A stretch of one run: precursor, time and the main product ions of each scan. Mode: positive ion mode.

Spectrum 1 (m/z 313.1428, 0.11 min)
strong (>30%): 91.055 149.023 205.088
medium (5-30%): 59.063 100.115 205.077 296.195 313.143
weak (<5%): 65.042 121.031

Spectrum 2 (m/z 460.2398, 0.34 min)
strong (>30%): 443.185
medium (5-30%): 103.034 133.080 147.057 177.101 191.081 235.105 397.182
weak (<5%): 89.056 339.179

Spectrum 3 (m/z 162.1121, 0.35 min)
strong (>30%): 60.080 85.025 102.087 103.034
medium (5-30%): 57.034 58.064 59.072 61.030

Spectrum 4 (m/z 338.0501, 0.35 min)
strong (>30%): 177.043 179.040
medium (5-30%): 71.038 88.064 232.047 285.049
weak (<5%): 90.062 105.090 196.067 230.047

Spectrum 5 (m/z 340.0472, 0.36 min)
strong (>30%): 179.040
medium (5-30%): 71.039 73.035 88.065 90.061 177.044 181.038 287.042
weak (<5%): 105.094 234.041

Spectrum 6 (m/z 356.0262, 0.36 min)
strong (>30%): 356.027
medium (5-30%): 287.034 289.033
weak (<5%): 196.863 245.035 280.011 301.050 303.044 318.049 320.046

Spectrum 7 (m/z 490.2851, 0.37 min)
strong (>30%): 490.278
medium (5-30%): 89.061 103.036 133.092 256.820 314.174 330.761 383.756 473.259
weak (<5%): 220.903

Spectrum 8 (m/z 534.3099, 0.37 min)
strong (>30%): 112.897 114.892 262.932 270.828 452.785 517.308
medium (5-30%): 133.089 276.907 286.974 418.655

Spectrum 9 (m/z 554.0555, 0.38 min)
strong (>30%): 112.896 114.891 254.854 270.834 468.748
medium (5-30%): 116.893 276.902 320.712 356.047 471.772

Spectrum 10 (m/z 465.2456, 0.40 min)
strong (>30%): 136.940 218.944 300.946 465.246
medium (5-30%): 202.969 284.972 382.946
weak (<5%): 120.967 366.977

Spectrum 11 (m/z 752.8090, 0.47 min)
strong (>30%): 234.921 292.879 294.871 294.934 474.853 556.853 556.911 594.795 654.875 735.479

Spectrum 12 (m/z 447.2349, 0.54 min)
strong (>30%): 447.238
medium (5-30%): 59.063
weak (<5%): 60.065 133.068 136.943 218.938 253.103 364.995 402.203 430.195

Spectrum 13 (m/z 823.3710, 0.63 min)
strong (>30%): 437.193
medium (5-30%): 409.160 453.166 823.366

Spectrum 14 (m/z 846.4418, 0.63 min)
strong (>30%): 415.210 432.237
medium (5-30%): 119.086 281.138 846.439
weak (<5%): 135.080

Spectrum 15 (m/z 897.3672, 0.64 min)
strong (>30%): 453.165 483.167
medium (5-30%): 897.373

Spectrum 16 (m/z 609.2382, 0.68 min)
strong (>30%): 195.036 609.241
medium (5-30%): 116.968

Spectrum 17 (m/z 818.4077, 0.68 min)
strong (>30%): 415.212 432.237
medium (5-30%): 119.085 387.184 404.209 818.413
weak (<5%): 281.139

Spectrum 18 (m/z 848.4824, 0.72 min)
strong (>30%): 415.212 416.215 417.218 433.242
medium (5-30%): 119.086 120.089 281.138 432.237 434.244
weak (<5%): 282.142

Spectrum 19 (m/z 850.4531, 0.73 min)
strong (>30%): 415.210 416.214 417.217 418.220 433.240 434.243 435.246 850.463
medium (5-30%): 119.086 419.220

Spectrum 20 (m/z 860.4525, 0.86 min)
strong (>30%): 429.226 446.253
medium (5-30%): 119.085 415.209 432.244 860.450
weak (<5%): 133.102

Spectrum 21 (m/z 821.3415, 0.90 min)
strong (>30%): 407.182 437.193 453.166
medium (5-30%): 407.135

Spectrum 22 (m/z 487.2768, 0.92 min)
strong (>30%): 487.281
medium (5-30%): 59.062
weak (<5%): 119.082 195.038 299.271 416.359 427.015 434.355 485.696 485.749

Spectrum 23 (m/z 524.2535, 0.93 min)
strong (>30%): 451.165
medium (5-30%): 331.131 377.091 387.193 395.103 433.155 507.228 524.255

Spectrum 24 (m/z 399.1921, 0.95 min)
strong (>30%): 343.132 399.193
medium (5-30%): 119.085 175.016 227.051 235.152 287.070 299.163 338.971 381.310

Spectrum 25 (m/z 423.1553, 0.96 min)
strong (>30%): 423.159
medium (5-30%): 350.100 406.163
weak (<5%): 175.019 293.032 293.058 294.032 349.095 349.103 405.168

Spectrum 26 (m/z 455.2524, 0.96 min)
strong (>30%): 59.063 455.254
weak (<5%): 438.354

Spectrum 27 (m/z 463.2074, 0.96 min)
strong (>30%): 463.213
medium (5-30%): 59.063 422.176
weak (<5%): 119.085 342.978 418.232 446.180

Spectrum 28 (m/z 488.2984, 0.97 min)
strong (>30%): 488.302
medium (5-30%): 119.088 133.069 177.127 249.111 309.174 411.186 425.235 443.247 471.231

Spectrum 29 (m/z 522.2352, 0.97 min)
strong (>30%): 393.087 449.149
medium (5-30%): 260.993 337.025 505.215 522.240

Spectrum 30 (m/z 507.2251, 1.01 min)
strong (>30%): 195.036 395.098 451.161
medium (5-30%): 230.249 231.248 331.128 339.254 387.197 433.158 462.217

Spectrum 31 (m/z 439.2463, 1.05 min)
strong (>30%): 119.085 261.114
medium (5-30%): 133.063 133.074 214.952 239.156 240.154 256.964 379.182 421.350

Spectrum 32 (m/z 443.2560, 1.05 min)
strong (>30%): 59.064 443.256
medium (5-30%): 119.086 120.087 263.130 264.130 305.235 398.204
weak (<5%): 339.019 426.311

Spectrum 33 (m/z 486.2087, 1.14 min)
strong (>30%): 383.114 469.188 486.208
medium (5-30%): 149.022 235.098 401.123 415.358 433.170 441.230 451.374

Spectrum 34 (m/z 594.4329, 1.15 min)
strong (>30%): 594.434
medium (5-30%): 279.160 281.154 281.250 299.260 316.282 467.168 577.277 585.919
weak (<5%): 205.144

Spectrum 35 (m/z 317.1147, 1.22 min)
strong (>30%): 317.115
medium (5-30%): 256.965 264.238 300.263
weak (<5%): 136.938 163.144 196.957 274.977 282.251 299.203

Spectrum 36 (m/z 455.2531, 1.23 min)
strong (>30%): 59.064 455.250
weak (<5%): 123.127 226.127 446.825

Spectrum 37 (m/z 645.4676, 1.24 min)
strong (>30%): 645.468
medium (5-30%): 583.292 592.458 636.944
weak (<5%): 59.049 101.098 103.077 133.084 159.137 628.277

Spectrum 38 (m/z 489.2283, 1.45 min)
strong (>30%): 59.063 489.228
medium (5-30%): 133.065 249.112 250.115 472.279
weak (<5%): 119.086 134.067 310.172 416.208

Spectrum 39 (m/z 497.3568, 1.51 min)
strong (>30%): 184.074
medium (5-30%): 185.076 479.331
weak (<5%): 125.000

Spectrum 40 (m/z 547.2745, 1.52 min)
strong (>30%): 184.073 547.278
medium (5-30%): 59.063 185.079 195.037 403.237 529.349 530.374 530.394 545.630

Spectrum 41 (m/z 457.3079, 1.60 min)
strong (>30%): 59.063 396.993
medium (5-30%): 232.985 256.966 256.978 292.998 399.359 422.059 426.233 439.315

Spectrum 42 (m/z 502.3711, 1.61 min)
strong (>30%): 485.350 502.368
medium (5-30%): 247.205 291.233 359.208 443.273
weak (<5%): 121.065 165.091 177.114 439.327

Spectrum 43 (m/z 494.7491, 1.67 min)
strong (>30%): 229.002 435.158
medium (5-30%): 183.037 184.074 275.194 477.207 477.229

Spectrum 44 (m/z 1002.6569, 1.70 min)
strong (>30%): 1002.660
medium (5-30%): 496.340 518.319 534.303 991.669
weak (<5%): 184.070 478.319 497.340 510.352 924.557

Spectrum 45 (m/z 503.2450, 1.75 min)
strong (>30%): 503.242
medium (5-30%): 59.064 105.073 119.086 444.275
weak (<5%): 195.037 338.956 400.252 443.280 486.358

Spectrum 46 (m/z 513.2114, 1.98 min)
strong (>30%): 457.151 513.213
medium (5-30%): 195.036
weak (<5%): 319.190 495.366

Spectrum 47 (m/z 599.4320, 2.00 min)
strong (>30%): 319.195 599.435
medium (5-30%): 59.063 219.173 337.208 364.188 470.219 526.292

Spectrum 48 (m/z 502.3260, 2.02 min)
strong (>30%): 443.248 502.322
medium (5-30%): 104.108 133.100 459.240 485.286 485.345
weak (<5%): 189.116 401.198 444.147

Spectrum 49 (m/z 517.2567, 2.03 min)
strong (>30%): 119.087 458.292 502.350 517.263
medium (5-30%): 59.069 263.130 412.130 456.934 457.287 458.273

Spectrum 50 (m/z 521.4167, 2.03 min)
strong (>30%): 465.178 503.405
medium (5-30%): 195.038 213.051 259.012 401.196 448.207 473.261 504.256 510.353

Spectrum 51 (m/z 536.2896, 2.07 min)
strong (>30%): 435.170
medium (5-30%): 183.044 229.003 281.049 379.106 465.381 491.228 501.388 519.394 536.282

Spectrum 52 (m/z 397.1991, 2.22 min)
strong (>30%): 119.085 197.123 397.202
medium (5-30%): 149.020 263.126 287.138 296.192 315.168 352.320 380.329

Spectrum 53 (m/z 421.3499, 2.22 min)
strong (>30%): 133.086 177.114 239.148 421.348
medium (5-30%): 89.060 89.065 129.020 139.000 275.019 362.235

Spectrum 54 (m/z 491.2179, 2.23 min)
strong (>30%): 322.032 323.038 379.100 434.169 435.167 491.222
medium (5-30%): 147.018 148.022 371.171 378.096

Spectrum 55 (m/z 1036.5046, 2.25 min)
strong (>30%): 531.274 548.300
medium (5-30%): 397.201 1036.505
weak (<5%): 119.086

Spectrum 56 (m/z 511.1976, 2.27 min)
strong (>30%): 511.196
medium (5-30%): 184.074 455.133
weak (<5%): 104.107 185.077 328.292 473.144 493.345

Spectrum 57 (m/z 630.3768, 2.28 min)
strong (>30%): 630.378
medium (5-30%): 100.114 119.086 531.273
weak (<5%): 83.088 133.067 263.125 263.137 397.203 411.184

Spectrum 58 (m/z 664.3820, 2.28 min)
strong (>30%): 647.212 647.355 664.388
medium (5-30%): 184.071 443.184 517.210 517.246 535.219 536.355 647.187

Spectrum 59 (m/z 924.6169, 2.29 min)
strong (>30%): 377.325 394.351
medium (5-30%): 195.123 924.622
weak (<5%): 531.274 548.296

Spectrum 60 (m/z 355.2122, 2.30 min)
strong (>30%): 295.196
medium (5-30%): 313.207

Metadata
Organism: Homo sapiens
Study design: Serum from breast cancer patients was profiled by untargeted metabolomics and lipidomics before and after 3 months of aromatase inhibitor therapy. Half of the patients stopped treatment within 6 months because of arthralgia; the other half stayed on therapy for at least 24 months without significant arthralgia. The aim is to find the effects of therapy and profile changes linked to symptoms.
Run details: material: serum; time: 3 months; clinical group: stopped therapy within 6 months due to arthralgia; treatment: aromatase inhibitor therapy; method: positive mode
Title: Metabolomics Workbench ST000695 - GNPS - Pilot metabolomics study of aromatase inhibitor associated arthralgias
